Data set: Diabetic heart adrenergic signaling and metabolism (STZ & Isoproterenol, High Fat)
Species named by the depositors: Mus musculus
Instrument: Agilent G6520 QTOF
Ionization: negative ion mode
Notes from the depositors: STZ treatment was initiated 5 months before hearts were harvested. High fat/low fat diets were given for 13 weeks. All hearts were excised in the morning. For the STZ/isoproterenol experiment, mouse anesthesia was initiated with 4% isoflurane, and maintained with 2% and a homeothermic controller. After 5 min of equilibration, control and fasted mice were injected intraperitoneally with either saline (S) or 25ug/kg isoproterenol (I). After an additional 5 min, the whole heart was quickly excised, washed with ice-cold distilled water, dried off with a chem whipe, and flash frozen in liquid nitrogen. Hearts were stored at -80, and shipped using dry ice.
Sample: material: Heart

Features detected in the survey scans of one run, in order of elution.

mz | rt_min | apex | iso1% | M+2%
120.040 | 24.77 | 6.1e2 | - | -
275.106 | 24.79 | 7.0e2 | - | -
138.940 | 24.81 | 8.4e2 | - | -
461.273 | 24.81 | 8.3e2 | - | -
275.108 | 24.81 | 6.6e2 | - | -
276.929 | 24.82 | 8.3e2 | - | -
281.249 | 24.82 | 6.0e2 | - | -
380.909 | 24.86 | 1.0e3 | - | -
290.903 | 24.86 | 9.2e2 | - | -
441.873 | 24.87 | 7.3e2 | - | -
273.886 | 24.91 | 1.0e3 | - | -
578.816 | 24.91 | 7.5e2 | - | -
514.949 | 24.91 | 6.4e2 | - | -
370.869 | 24.92 | 1.2e3 | - | -
137.937 | 24.92 | 1.1e3 | - | -
475.840 | 24.92 | 6.9e2 | - | -
430.835 | 24.92 | 5.6e2 | - | -
276.931 | 24.94 | 1.0e3 | - | -
534.813 | 24.95 | 1.1e3 | - | -
463.999 | 24.95 | 1.1e3 | - | -
711.940 | 24.95 | 8.7e2 | - | -
414.541 | 24.95 | 6.9e2 | - | -
98.953 | 24.95 | 6.0e2 | - | -
365.892 | 24.97 | 6.6e2 | - | -
247.044 | 24.97 | 6.4e2 | - | -
456.832 | 24.99 | 1.0e3 | - | -
316.885 | 24.99 | 7.5e2 | - | -
146.029 | 24.99 | 7.2e2 | - | -
1112.985 | 25.00 | 1.2e3 | - | -
197.958 | 25.00 | 8.4e2 | - | -
959.970 | 25.00 | 7.2e2 | - | -
428.838 | 25.02 | 6.9e2 | - | -
273.881 | 25.04 | 8.2e2 | - | -
316.888 | 25.05 | 7.1e2 | - | -
275.220 | 25.05 | 6.3e2 | - | -
254.903 | 25.05 | 5.7e2 | - | -
398.863 | 25.09 | 1.1e3 | - | -
264.006 | 25.09 | 5.7e2 | - | -
254.958 | 25.12 | 6.0e2 | - | -
332.918 | 25.12 | 5.9e2 | - | -
152.940 | 25.14 | 6.7e2 | - | -
209.935 | 25.15 | 7.8e2 | - | -
439.875 | 25.17 | 9.0e2 | - | -
475.845 | 25.19 | 6.6e2 | - | -
235.923 | 25.19 | 6.3e2 | - | -
197.958 | 25.20 | 5.9e2 | - | -
489.275 | 25.22 | 6.4e2 | - | -
544.843 | 25.22 | 6.2e2 | - | -
442.869 | 25.24 | 7.8e2 | - | -
289.913 | 25.24 | 7.0e2 | - | -
280.903 | 25.24 | 6.5e2 | - | -
275.879 | 25.24 | 5.8e2 | - | -
316.883 | 25.25 | 8.0e2 | - | -
959.977 | 25.27 | 7.5e2 | - | -
176.046 | 25.30 | 1.2e3 | - | -
439.877 | 25.30 | 6.5e2 | - | -
379.911 | 25.34 | 5.8e2 | - | -
366.893 | 25.35 | 1.2e3 | - | -
316.886 | 25.35 | 6.6e2 | - | -
141.014 | 25.35 | 5.8e2 | - | -
351.861 | 25.35 | 5.6e2 | - | -
433.293 | 25.39 | 9.6e2 | - | -
1040.036 | 25.39 | 9.3e2 | - | -
268.902 | 25.40 | 9.0e2 | - | -
177.041 | 25.40 | 7.6e2 | - | -
176.980 | 25.40 | 6.0e2 | - | -
273.884 | 25.42 | 9.5e2 | - | -
461.271 | 25.45 | 8.4e2 | - | -
316.883 | 25.45 | 7.0e2 | - | -
289.909 | 25.47 | 7.5e2 | - | -
254.960 | 25.47 | 7.0e2 | - | -
358.881 | 25.49 | 9.4e2 | - | -
197.958 | 25.50 | 7.5e2 | - | -
1010.007 | 25.52 | 7.2e2 | - | -
475.844 | 25.54 | 7.4e2 | - | -
439.877 | 25.55 | 8.2e2 | - | -
316.886 | 25.55 | 7.5e2 | - | -
137.936 | 25.55 | 6.5e2 | - | -
235.924 | 25.55 | 6.5e2 | - | -
264.008 | 25.55 | 6.1e2 | - | -
828.993 | 25.57 | 6.9e2 | - | -
967.005 | 25.57 | 6.6e2 | - | -
176.926 | 25.58 | 9.5e2 | - | -
176.048 | 25.60 | 9.9e2 | - | -
332.912 | 25.60 | 6.5e2 | - | -
247.046 | 25.62 | 6.4e2 | - | -
603.961 | 25.63 | 8.0e2 | - | -
152.940 | 25.63 | 6.6e2 | - | -
315.895 | 25.63 | 6.2e2 | - | -
380.899 | 25.67 | 9.7e2 | - | -
116.073 | 25.67 | 6.6e2 | - | -
398.861 | 25.70 | 1.1e3 | - | -
247.049 | 25.72 | 8.2e2 | - | -
177.037 | 25.72 | 7.2e2 | - | -
371.538 | 25.73 | 9.0e2 | - | -
518.849 | 25.77 | 9.3e2 | - | -
578.814 | 25.78 | 8.1e2 | - | -
209.934 | 25.78 | 7.5e2 | - | -
254.906 | 25.78 | 5.7e2 | - | -
317.889 | 25.80 | 6.0e2 | - | -
276.931 | 25.82 | 9.8e2 | - | -
233.044 | 25.83 | 1.1e3 | - | -
176.047 | 25.83 | 1.1e3 | - | -
247.051 | 25.83 | 9.4e2 | - | -
289.910 | 25.83 | 7.1e2 | - | -
535.809 | 25.83 | 6.4e2 | - | -
134.975 | 25.83 | 6.0e2 | - | -
132.933 | 25.83 | 5.6e2 | - | -
116.929 | 25.85 | 9.0e2 | - | -
332.915 | 25.85 | 8.6e2 | - | -
275.108 | 25.88 | 8.3e2 | - | -
489.277 | 25.90 | 6.3e2 | - | -
264.005 | 25.90 | 6.2e2 | - | -
711.942 | 25.92 | 7.1e2 | - | -
134.972 | 25.92 | 5.7e2 | - | -
268.900 | 25.93 | 7.2e2 | - | -
270.894 | 25.93 | 6.5e2 | - | -
441.873 | 25.93 | 6.1e2 | - | -
370.870 | 25.95 | 1.2e3 | - | -
439.876 | 25.95 | 9.2e2 | - | -
297.821 | 25.95 | 8.8e2 | - | -
290.902 | 25.95 | 8.0e2 | - | -
398.864 | 25.97 | 1.2e3 | - | -
476.842 | 25.97 | 7.2e2 | - | -
253.023 | 25.97 | 5.7e2 | - | -
138.939 | 25.98 | 1.0e3 | - | -
283.263 | 26.00 | 6.9e2 | - | -
1010.001 | 26.00 | 6.0e2 | - | -
456.833 | 26.02 | 1.2e3 | - | -
442.869 | 26.02 | 8.1e2 | - | -
197.959 | 26.02 | 7.2e2 | - | -
299.821 | 26.02 | 6.6e2 | - | -
313.909 | 26.03 | 1.1e3 | - | -
176.928 | 26.03 | 1.1e3 | - | -
188.940 | 26.03 | 6.8e2 | - | -
192.069 | 26.03 | 5.8e2 | - | -
98.953 | 26.05 | 7.3e2 | - | -
489.284 | 26.05 | 5.8e2 | - | -
191.020 | 26.07 | 6.4e2 | - | -
365.893 | 26.07 | 6.2e2 | - | -
254.958 | 26.08 | 6.3e2 | - | -
120.037 | 26.10 | 6.6e2 | - | -
235.926 | 26.10 | 5.6e2 | - | -
475.841 | 26.12 | 8.2e2 | - | -
264.006 | 26.12 | 7.1e2 | - | -
423.275 | 26.12 | 5.7e2 | - | -
534.809 | 26.13 | 1.2e3 | - | -
412.826 | 26.15 | 9.6e2 | - | -
514.948 | 26.15 | 6.5e2 | - | -
473.844 | 26.15 | 5.9e2 | - | -
313.906 | 26.17 | 8.0e2 | - | -
216.919 | 26.18 | 7.2e2 | - | -
1010.011 | 26.18 | 6.6e2 | - | -
302.928 | 26.18 | 5.7e2 | - | -
137.936 | 26.20 | 7.0e2 | - | -
290.903 | 26.23 | 6.4e2 | - | -
372.973 | 26.23 | 6.1e2 | - | -
318.891 | 26.25 | 1.0e3 | - | -
379.913 | 26.25 | 6.6e2 | - | -
290.907 | 26.25 | 5.8e2 | - | -
276.934 | 26.26 | 9.7e2 | - | -
398.868 | 26.26 | 9.4e2 | - | -
275.108 | 26.30 | 8.3e2 | - | -
216.916 | 26.30 | 7.0e2 | - | -
434.289 | 26.31 | 7.6e2 | - | -
209.067 | 26.31 | 7.1e2 | - | -
332.912 | 26.31 | 6.8e2 | - | -
390.249 | 26.33 | 6.1e2 | - | -
136.892 | 26.33 | 5.9e2 | - | -
318.147 | 26.35 | 8.4e2 | - | -
270.899 | 26.36 | 7.7e2 | - | -
318.887 | 26.38 | 9.2e2 | - | -
448.263 | 26.38 | 8.1e2 | - | -
517.273 | 26.40 | 1.0e3 | - | -
548.293 | 26.40 | 6.3e2 | - | -
545.292 | 26.40 | 6.1e2 | - | -
365.888 | 26.41 | 7.3e2 | - | -
472.248 | 26.41 | 7.0e2 | - | -
316.885 | 26.41 | 6.3e2 | - | -
459.303 | 26.43 | 1.2e3 | - | -
418.240 | 26.43 | 9.1e2 | - | -
137.938 | 26.43 | 8.0e2 | - | -
430.245 | 26.43 | 5.9e2 | - | -
528.274 | 26.43 | 5.7e2 | - | -
444.251 | 26.45 | 9.3e2 | - | -
235.924 | 26.45 | 7.4e2 | - | -
532.297 | 26.45 | 6.9e2 | - | -
393.153 | 26.45 | 6.7e2 | - | -
518.288 | 26.45 | 6.2e2 | - | -
478.271 | 26.45 | 6.0e2 | - | -
574.315 | 26.46 | 9.2e2 | - | -
594.317 | 26.46 | 8.6e2 | - | -
544.294 | 26.46 | 6.6e2 | - | -
442.867 | 26.46 | 6.5e2 | - | -
500.264 | 26.46 | 6.1e2 | - | -
327.023 | 26.46 | 6.1e2 | - | -
576.307 | 26.46 | 5.8e2 | - | -
535.274 | 26.46 | 5.7e2 | - | -
474.277 | 26.48 | 1.0e3 | - | -
486.259 | 26.48 | 9.3e2 | - | -
